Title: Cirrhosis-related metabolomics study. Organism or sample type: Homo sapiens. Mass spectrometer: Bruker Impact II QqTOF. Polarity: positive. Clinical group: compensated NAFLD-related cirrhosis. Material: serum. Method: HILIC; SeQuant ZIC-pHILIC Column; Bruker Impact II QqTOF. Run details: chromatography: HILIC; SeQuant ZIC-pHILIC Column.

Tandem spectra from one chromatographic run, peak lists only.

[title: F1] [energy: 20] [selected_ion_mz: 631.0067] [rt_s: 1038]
[268.998]=100
[433.006]=45
[515.011]=29
[186.995]=22
[254.983]=20
[500.994]=17
[104.993]=15
[418.988]=15
[351.001]=12
[597.011]=9
[270.000]=7
[434.007]=7
[582.997]=6
[516.010]=5

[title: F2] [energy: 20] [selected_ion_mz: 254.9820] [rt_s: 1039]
[104.993]=100
[90.977]=23
[186.996]=5

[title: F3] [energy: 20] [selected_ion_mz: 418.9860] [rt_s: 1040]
[104.993]=100
[186.996]=48
[268.999]=37
[254.982]=33
[172.980]=11
[90.976]=10

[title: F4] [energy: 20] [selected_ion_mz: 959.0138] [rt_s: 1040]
[515.009]=100
[433.005]=86
[679.018]=48
[268.998]=46
[597.013]=39
[843.024]=38
[761.015]=31
[664.997]=27
[500.995]=25
[829.009]=24
[516.014]=22
[911.002]=21
[925.019]=21

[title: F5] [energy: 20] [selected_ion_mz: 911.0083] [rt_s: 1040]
[515.009]=100
[433.006]=79
[911.010]=61
[500.992]=50
[582.996]=36
[268.998]=35
[597.012]=33
[747.004]=28
[418.990]=26
[665.000]=25
[679.015]=25
[829.006]=23
[516.017]=21
[843.013]=19

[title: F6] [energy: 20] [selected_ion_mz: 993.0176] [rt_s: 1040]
[515.010]=100
[993.012]=73
[664.997]=64
[829.010]=56
[679.012]=56
[500.991]=45
[433.005]=43
[597.012]=32

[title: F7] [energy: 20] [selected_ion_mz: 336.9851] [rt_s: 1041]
[104.992]=100
[186.996]=35
[254.982]=15
[90.977]=14
[172.980]=12
[268.999]=10

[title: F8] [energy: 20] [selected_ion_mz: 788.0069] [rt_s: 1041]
[268.998]=100
[515.011]=94
[433.002]=81
[597.012]=32
[500.998]=27
[679.012]=24
[351.002]=23
[418.991]=18
[516.013]=17

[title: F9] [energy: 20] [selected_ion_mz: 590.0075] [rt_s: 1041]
[268.997]=100
[433.006]=36
[186.996]=33
[515.008]=30
[104.993]=24
[500.993]=18
[254.982]=15
[418.988]=14
[351.002]=9
[582.992]=5
[516.014]=5
[270.001]=5

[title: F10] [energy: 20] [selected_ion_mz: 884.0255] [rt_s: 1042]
[515.009]=100
[433.005]=57
[679.014]=34
[597.012]=32
[268.998]=32
[761.018]=28
[843.021]=25
[516.013]=13
[351.001]=11
[434.009]=10
[598.013]=6
[844.027]=6
[762.022]=5
[680.018]=5

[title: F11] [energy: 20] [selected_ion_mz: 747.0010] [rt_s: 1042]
[268.998]=100
[433.005]=71
[515.010]=52
[582.997]=48
[500.994]=40
[418.989]=38
[747.003]=28
[597.011]=24
[351.002]=19
[665.000]=19
[254.982]=19
[434.009]=10
[186.994]=9
[679.016]=8
[584.007]=7
[501.996]=7
[270.001]=6
[419.995]=6

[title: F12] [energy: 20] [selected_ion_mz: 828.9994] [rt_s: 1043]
[515.009]=100
[433.006]=66
[829.005]=62
[500.994]=58
[268.999]=36
[665.000]=35
[418.992]=26
[351.002]=21
[679.016]=19
[597.016]=16
[516.014]=13
[582.994]=12
[746.997]=10
[501.998]=10

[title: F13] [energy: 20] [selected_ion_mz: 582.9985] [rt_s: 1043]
[268.998]=100
[418.990]=39
[186.996]=38
[254.984]=34
[433.005]=34
[500.995]=29
[104.993]=21
[515.011]=14
[270.002]=7
[351.000]=6
[172.980]=5
[582.997]=5
[419.993]=4

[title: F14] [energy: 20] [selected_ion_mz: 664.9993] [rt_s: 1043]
[268.998]=100
[500.995]=54
[433.006]=39
[515.009]=38
[418.990]=24
[254.982]=23
[665.001]=17
[350.998]=10
[582.996]=10
[186.996]=10
[501.995]=9
[104.993]=6
[516.008]=6
[336.988]=5
[270.000]=5

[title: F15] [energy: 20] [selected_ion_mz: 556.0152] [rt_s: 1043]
[268.998]=100
[186.996]=43
[433.005]=38
[104.992]=36
[515.010]=32
[351.000]=9
[270.002]=7
[434.009]=5
[516.012]=4

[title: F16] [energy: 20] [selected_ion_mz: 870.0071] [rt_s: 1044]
[515.008]=100
[268.997]=62
[433.004]=46
[597.011]=26
[679.009]=24
[843.024]=16
[500.992]=15
[761.020]=15
[516.010]=13

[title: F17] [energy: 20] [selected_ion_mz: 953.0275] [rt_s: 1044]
[515.009]=100
[433.004]=55
[597.009]=48
[268.999]=38
[679.010]=33
[761.012]=30
[843.028]=28

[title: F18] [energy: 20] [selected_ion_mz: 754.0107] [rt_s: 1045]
[268.998]=100
[515.009]=96
[433.005]=82
[500.996]=29
[597.012]=23
[679.017]=19
[516.012]=19
[186.996]=17
[351.000]=16
[418.991]=16
[434.009]=13
[582.996]=11
[254.982]=7
[104.993]=7
[664.999]=7
[747.005]=6
[270.002]=6
[502.000]=5

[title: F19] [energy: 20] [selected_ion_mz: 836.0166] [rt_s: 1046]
[515.010]=100
[433.004]=85
[268.998]=70
[679.016]=33
[597.011]=32
[500.992]=22
[516.015]=19
[665.000]=16
[351.004]=16
[761.016]=15
[829.003]=14
[747.001]=14
[582.999]=13
[418.989]=13
[186.996]=10
[434.010]=9
[680.017]=7
[270.003]=6
[254.981]=6

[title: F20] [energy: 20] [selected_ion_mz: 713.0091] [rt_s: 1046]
[268.998]=100
[433.005]=76
[515.010]=65
[500.992]=31
[418.991]=21
[597.009]=18
[351.001]=17
[186.996]=16
[516.010]=14
[104.993]=14
[582.995]=12
[254.983]=11
[679.016]=10
[434.009]=9
[664.999]=8
[270.004]=8
[501.998]=4

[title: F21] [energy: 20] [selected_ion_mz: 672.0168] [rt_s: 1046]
[268.998]=100
[433.005]=58
[515.009]=49
[186.996]=25
[500.993]=24
[418.988]=16
[351.000]=14
[254.983]=14
[104.993]=13
[597.013]=12
[665.000]=8
[516.012]=8
[434.009]=7
[270.002]=7
[582.997]=6

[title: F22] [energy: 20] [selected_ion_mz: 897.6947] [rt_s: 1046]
[515.011]=100
[433.004]=80
[597.010]=46
[268.996]=42
[843.025]=31
[679.016]=31
[761.019]=19

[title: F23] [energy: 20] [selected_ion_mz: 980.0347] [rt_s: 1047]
[515.008]=100
[433.006]=55
[679.015]=41
[597.013]=38
[843.021]=28
[268.996]=26
[761.020]=26

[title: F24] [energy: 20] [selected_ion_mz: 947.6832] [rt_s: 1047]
[515.008]=100
[433.005]=55
[268.997]=50
[597.012]=38
[679.014]=36
[843.029]=29
[761.023]=29
[500.994]=19

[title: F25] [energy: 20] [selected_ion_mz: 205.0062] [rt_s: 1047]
[104.993]=100

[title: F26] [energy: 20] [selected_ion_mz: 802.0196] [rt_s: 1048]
[515.010]=100
[433.004]=72
[268.997]=51
[597.012]=34
[679.015]=24
[761.017]=16
[516.011]=14
[351.003]=8
[186.996]=7
[434.009]=7
[598.017]=5
[680.018]=5
[270.003]=4

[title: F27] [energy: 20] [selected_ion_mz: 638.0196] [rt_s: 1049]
[268.998]=100
[433.006]=61
[515.008]=54
[186.996]=27
[104.992]=17
[597.011]=14
[351.001]=12
[434.010]=7
[516.012]=7
[270.002]=6

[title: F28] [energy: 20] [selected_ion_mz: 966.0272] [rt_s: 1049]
[515.009]=100
[433.006]=66
[597.012]=51
[679.016]=48
[843.024]=48
[761.018]=36
[268.999]=32
[925.023]=30
[516.012]=16
[844.029]=13
[966.027]=11
[680.014]=11
[762.024]=9
[434.011]=8
[598.014]=8
[926.028]=8

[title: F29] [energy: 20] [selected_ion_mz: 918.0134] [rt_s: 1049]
[515.008]=100
[433.005]=69
[268.998]=40
[597.012]=40
[679.012]=39
[500.994]=28
[761.015]=26
[843.015]=23
[829.005]=20
[516.013]=15
[582.993]=13
[664.995]=12
[747.000]=11
[911.005]=9
[680.021]=9
[418.992]=8
[844.019]=8
[351.000]=7

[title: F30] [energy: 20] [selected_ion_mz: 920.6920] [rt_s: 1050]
[515.008]=100
[597.012]=54
[433.005]=53
[679.014]=38
[761.015]=29
[843.017]=26
[268.999]=22
[516.012]=11
[351.001]=6
[598.015]=6
[680.018]=5
[500.993]=5
[828.996]=5

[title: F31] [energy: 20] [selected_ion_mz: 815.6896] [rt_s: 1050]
[515.008]=100
[433.004]=79
[268.997]=57
[597.011]=36
[679.014]=36
[761.020]=16
[351.002]=16
[186.996]=14

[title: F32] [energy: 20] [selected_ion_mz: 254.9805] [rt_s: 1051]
[104.993]=100
[90.977]=20
[186.996]=7
[172.981]=5

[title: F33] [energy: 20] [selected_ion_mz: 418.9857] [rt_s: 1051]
[104.993]=100
[186.996]=52
[268.998]=47
[254.982]=34
[172.979]=11
[90.977]=8

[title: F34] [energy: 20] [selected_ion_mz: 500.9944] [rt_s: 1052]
[268.998]=100
[186.996]=69
[104.993]=58
[254.983]=39
[418.990]=34
[433.005]=21
[172.980]=9
[351.001]=8
[336.987]=6
[270.001]=6
[500.992]=5
[187.999]=4

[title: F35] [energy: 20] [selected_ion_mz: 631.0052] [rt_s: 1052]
[268.997]=100
[433.005]=43
[515.009]=36
[186.996]=25
[104.992]=17
[500.994]=17
[418.991]=15
[254.982]=13
[351.001]=12
[582.993]=10
[597.013]=9
[434.011]=6
[270.001]=6
[516.012]=6

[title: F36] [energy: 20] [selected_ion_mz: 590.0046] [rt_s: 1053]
[268.998]=100
[433.005]=39
[186.996]=34
[515.008]=31
[104.993]=23
[500.992]=19
[254.982]=18
[418.989]=12
[350.999]=10
[434.007]=6
[270.002]=5
[516.012]=4
[582.998]=4

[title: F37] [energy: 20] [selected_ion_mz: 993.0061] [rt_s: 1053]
[515.010]=100
[993.013]=91
[679.013]=65
[665.001]=57
[829.006]=46
[597.012]=45
[433.006]=38
[500.995]=38
[761.019]=31
[747.013]=26
[911.013]=22
[843.016]=22
[268.996]=22

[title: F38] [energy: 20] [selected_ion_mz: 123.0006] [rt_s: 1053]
[81.031]=100

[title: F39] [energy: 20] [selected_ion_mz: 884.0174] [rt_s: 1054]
[515.009]=100
[433.006]=54
[268.998]=36
[597.011]=35
[679.015]=32
[843.023]=26
[761.015]=23
[516.013]=13
[351.001]=10
[598.014]=8
[844.026]=7
[680.015]=7
[434.007]=5
[762.022]=5

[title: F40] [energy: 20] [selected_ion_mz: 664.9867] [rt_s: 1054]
[268.998]=100
[500.993]=61
[515.010]=41
[433.006]=37
[418.988]=26
[254.982]=22
[664.995]=15
[351.003]=14
[186.996]=12
[582.996]=9
[269.999]=9
[501.997]=7
[516.014]=6
[336.982]=5
[104.993]=5
[597.014]=5

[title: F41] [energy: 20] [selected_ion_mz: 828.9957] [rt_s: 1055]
[515.008]=100
[433.004]=83
[500.992]=77
[664.997]=53
[268.997]=43
[418.986]=32
[516.013]=23
[582.993]=22
[679.014]=20
[351.002]=16
[501.993]=16
[746.999]=14
[434.006]=12
[597.008]=12
[666.005]=10
[254.981]=9

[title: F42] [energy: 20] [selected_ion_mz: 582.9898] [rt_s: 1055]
[268.998]=100
[433.005]=33
[186.996]=29
[418.989]=29
[254.982]=28
[500.992]=25
[104.993]=20
[515.009]=11
[270.001]=6
[350.999]=6
[501.996]=4

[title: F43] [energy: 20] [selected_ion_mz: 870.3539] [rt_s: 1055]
[515.008]=100
[433.005]=68
[268.998]=67
[679.014]=36
[597.011]=31
[843.026]=21
[516.011]=21
[761.014]=15
[500.993]=14
[186.997]=13
[351.000]=13

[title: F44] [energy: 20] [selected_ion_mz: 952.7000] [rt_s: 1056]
[515.009]=100
[433.004]=58
[597.013]=37
[268.999]=32
[679.011]=30
[761.018]=27
[843.023]=22
[500.996]=14

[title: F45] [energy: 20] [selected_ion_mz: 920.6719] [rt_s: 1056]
[515.009]=100
[433.005]=58
[597.013]=49
[679.014]=35
[761.020]=34
[268.998]=31
[843.023]=31
[516.015]=10
[351.001]=7
[844.030]=6
[598.016]=6
[434.007]=5
[762.022]=5
[829.009]=5
[680.017]=4
[500.994]=4

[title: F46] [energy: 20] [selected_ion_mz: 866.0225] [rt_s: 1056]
[515.008]=100
[433.005]=71
[268.998]=60
[597.010]=36
[679.010]=28
[843.024]=19
[761.020]=18
[500.986]=12
[186.996]=11
[664.995]=11
[582.997]=11
[746.990]=10

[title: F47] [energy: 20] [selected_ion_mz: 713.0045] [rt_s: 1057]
[268.999]=100
[433.006]=82
[515.010]=77
[500.994]=29
[418.989]=21
[597.013]=18
[254.983]=18
[186.996]=16
[351.004]=15
[516.014]=13
[679.011]=12
[582.996]=11
[664.998]=9
[104.993]=9
[434.009]=7
[270.004]=7

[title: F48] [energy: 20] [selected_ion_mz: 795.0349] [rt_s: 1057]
[515.007]=100
[433.004]=82
[268.997]=78
[500.992]=30
[597.010]=28
[679.016]=20
[351.001]=20
[516.013]=19
[418.990]=17
[583.000]=16
[665.001]=14
[186.995]=12
[747.003]=12
[761.022]=11
[434.007]=9
[517.010]=8
[254.983]=7
[598.018]=7

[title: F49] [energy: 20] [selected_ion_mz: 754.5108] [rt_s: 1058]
[515.008]=100
[268.998]=92
[433.005]=84
[500.995]=28
[597.009]=24
[351.002]=18
[186.996]=18
[516.013]=17
[418.990]=16
[434.007]=12
[679.017]=12
[582.998]=11
[665.000]=10
[104.993]=8
[254.983]=8
[746.997]=7
[270.002]=6
[598.020]=4

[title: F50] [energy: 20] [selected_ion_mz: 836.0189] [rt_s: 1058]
[515.009]=100
[433.007]=60
[268.998]=47
[597.014]=29
[679.018]=27
[500.994]=24
[761.016]=15
[829.010]=14
[516.013]=14
[665.000]=14
[351.003]=13
[418.989]=12
[582.996]=11
[186.995]=9
[680.021]=8
[747.003]=7
[434.009]=7
[104.993]=5

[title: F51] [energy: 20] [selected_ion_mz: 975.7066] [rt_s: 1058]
[515.009]=100
[433.006]=60
[679.013]=38
[268.998]=36
[597.018]=35
[761.022]=30
[843.018]=28
[516.014]=20
[925.025]=18
